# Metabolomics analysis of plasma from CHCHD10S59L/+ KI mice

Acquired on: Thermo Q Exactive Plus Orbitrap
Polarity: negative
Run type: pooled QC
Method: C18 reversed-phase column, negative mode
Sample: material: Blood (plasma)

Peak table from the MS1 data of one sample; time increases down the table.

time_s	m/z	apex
872	396.892	2.6e5
872	508.877	2.4e5
872	644.852	1.8e5
873	440.890	3.2e5
874	453.272	2.5e5
874	710.463	1.8e5
875	468.183	4.5e5
875	724.442	2.7e5
875	683.157	2.7e5
875	689.175	2.7e5
875	621.187	3.7e5
875	585.487	1.7e5
875	563.505	1.6e5
876	547.182	5.5e5
876	429.180	4.7e5
876	327.255	4.7e5
876	653.475	3.7e5
876	647.458	2.2e5
876	721.463	2.1e5
876	715.446	2.1e5
876	789.450	1.7e5
876	485.212	1.0e6
876	479.195	8.2e5
876	553.199	7.7e5
876	615.170	4.1e5
876	410.177	3.2e5
876	426.172	3.0e5
876	100.932	5.9e5
876	355.265	3.3e5
876	395.229	1.6e5
876	496.275	1.6e5
877	114.989	2.1e5
877	751.145	1.8e5
878	760.440	1.6e5
878	692.452	8.5e5
878	429.155	3.5e5
879	693.455	2.9e5
879	497.142	1.8e5
880	331.265	3.6e5
881	100.925	5.3e5
881	115.907	2.3e5
883	146.960	4.5e5
883	754.489	4.3e5
883	722.463	1.9e5
883	341.180	1.8e5
883	832.537	2.2e5
885	582.379	5.2e5
885	115.907	2.6e5
886	327.255	6.9e5
886	100.932	5.9e5
887	89.023	7.4e5
887	313.239	6.9e5
887	834.552	3.6e5
887	736.520	1.6e5
888	307.265	2.0e5
888	831.597	1.8e5
888	100.925	3.9e5
889	100.932	2.3e5
889	467.287	2.1e5
890	407.317	1.7e5
891	97.930	2.2e5
891	433.334	2.6e5
891	146.960	4.6e5
892	100.932	2.6e5
892	850.546	1.6e5
893	134.894	2.3e5
893	342.873	1.9e5
893	804.576	1.6e5
893	410.861	1.6e5
894	173.925	4.7e5
895	353.270	4.0e5
895	830.521	2.6e5
895	328.904	2.2e5
895	130.983	1.6e5
895	339.254	1.7e5
895	159.946	1.7e5
895	89.023	7.6e5
895	75.007	1.7e5
895	355.322	6.4e5
895	830.593	3.4e5
895	100.932	2.8e5
896	437.307	9.4e5
896	802.562	2.5e5
896	832.608	2.6e5
897	100.925	4.9e5
898	142.928	1.6e5
900	146.960	5.2e5
900	433.336	1.6e5
900	718.857	4.4e5
900	786.844	2.3e5
901	856.536	2.4e5
901	712.840	2.2e5
901	496.275	1.8e5
902	97.930	2.3e5
903	419.240	8.2e5
903	102.956	5.1e5
903	352.256	2.2e5
903	481.210	4.7e5
903	428.188	3.4e5
903	653.302	3.2e5
903	449.295	1.9e5
903	413.223	6.7e5
903	487.227	5.6e5
903	555.215	4.8e5
903	617.185	4.6e5
903	549.198	4.2e5
903	431.196	4.1e5
903	623.203	3.5e5
903	685.173	3.2e5
903	691.190	2.7e5
903	753.161	2.5e5
903	114.989	2.1e5
903	821.149	1.6e5
903	351.252	1.0e6
903	759.178	1.6e5
904	113.988	6.2e5
904	470.198	3.8e5
904	412.193	2.8e5
904	456.219	1.7e5
904	100.932	2.4e5
904	414.226	1.8e5
904	104.953	1.8e5
906	515.122	3.2e5
906	429.214	2.1e5
906	351.185	1.6e5
907	146.960	4.9e5
907	636.351	2.2e5
907	375.294	4.6e5
908	836.559	3.2e5
908	97.930	2.1e5
909	666.061	2.2e5
909	596.394	3.5e5
909	359.190	2.1e5
909	117.018	1.7e5
909	281.143	1.6e5
910	114.989	1.9e5
911	383.190	1.8e5
911	409.206	1.8e5
911	309.280	3.5e5
912	113.988	6.1e5
913	580.341	2.4e5
913	100.925	4.5e5
914	860.567	3.7e5
914	327.181	1.6e5
914	409.312	2.2e5
915	114.933	6.3e5
915	862.582	1.9e5
916	114.989	1.9e5
917	131.034	4.2e5
918	114.989	1.8e5
918	479.302	2.2e5
919	566.278	5.4e5
919	326.188	5.6e5
919	97.930	2.0e5
920	237.117	3.8e5
920	858.552	6.4e5
920	100.925	4.9e5
920	634.265	2.3e5
921	393.173	3.0e5
921	802.562	2.7e5
921	830.593	2.6e5
921	114.989	1.9e5
921	355.286	3.1e5
924	341.270	2.8e5
925	114.933	5.6e5
925	102.956	4.4e5
926	832.606	2.1e5
926	100.932	6.0e5
926	383.354	2.6e5
927	114.933	5.3e5
927	97.930	2.1e5
927	114.989	2.0e5
928	113.988	6.3e5
928	146.997	2.3e5
930	114.933	4.6e5
932	564.346	1.0e6
934	417.341	3.7e5
934	114.989	1.7e5
934	862.583	9.2e5
935	114.933	4.8e5
935	844.572	2.8e5
936	114.989	1.9e5
937	100.925	4.4e5
939	130.983	1.8e5
939	114.989	1.7e5
939	465.305	5.5e5
939	114.933	4.5e5
939	472.232	2.3e5
941	89.023	5.7e5
941	146.997	2.2e5
941	362.238	3.0e5
942	443.230	2.6e5
943	114.989	1.7e5
944	114.989	1.8e5
944	100.925	5.2e5
945	114.933	4.4e5
946	621.438	4.0e5
946	385.315	1.0e6
947	114.989	1.6e5
947	459.381	3.1e5
